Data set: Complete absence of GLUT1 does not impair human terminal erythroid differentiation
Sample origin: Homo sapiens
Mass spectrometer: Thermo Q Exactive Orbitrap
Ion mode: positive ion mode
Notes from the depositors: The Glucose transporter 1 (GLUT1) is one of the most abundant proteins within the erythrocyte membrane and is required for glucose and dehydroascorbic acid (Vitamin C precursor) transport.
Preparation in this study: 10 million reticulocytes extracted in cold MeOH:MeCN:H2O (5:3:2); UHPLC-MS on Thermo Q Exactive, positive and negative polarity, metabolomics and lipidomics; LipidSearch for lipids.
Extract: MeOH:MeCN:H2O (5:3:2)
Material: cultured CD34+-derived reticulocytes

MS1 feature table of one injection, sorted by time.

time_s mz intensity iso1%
198 99.0922 4.5e4 -
198 776.2314 4.2e4 63
198 150.1026 2.4e4 -
198 140.1182 2.2e4 -
198 152.1182 2.2e4 -
198 781.1872 2.0e4 54
198 179.1291 1.1e4 -
198 154.1338 1.1e4 -
198 192.1243 1.0e4 -
198 112.0954 8.4e3 -
198 73.0769 7.0e3 -
198 139.0977 7.0e3 -
198 532.4697 6.6e3 -
198 130.0977 5.4e3 -
198 281.0511 5.0e3 -
198 72.0691 2.2e5 -
198 163.0978 1.3e5 11
198 123.0793 1.0e5 -
198 82.0533 8.4e4 -
198 136.0869 6.2e4 -
198 96.0562 3.6e4 -
198 161.0821 3.2e4 -
198 804.2627 2.4e4 70
198 180.0960 1.5e4 -
198 810.4969 6.7e3 -
199 343.7872 1.1e4 -
199 510.4876 7.5e3 -
199 176.1057 6.0e3 -
199 86.0374 5.6e3 -
199 254.1568 1.1e4 -
199 564.3654 8.1e3 -
199 777.5584 7.3e3 -
199 115.5740 6.9e3 -
199 184.1332 5.4e3 -
199 243.1351 4.6e3 -
199 702.2123 3.9e3 -
200 648.6284 7.6e3 -
200 429.3725 6.4e3 -
200 483.3271 4.8e3 -
200 749.5330 7.1e3 -
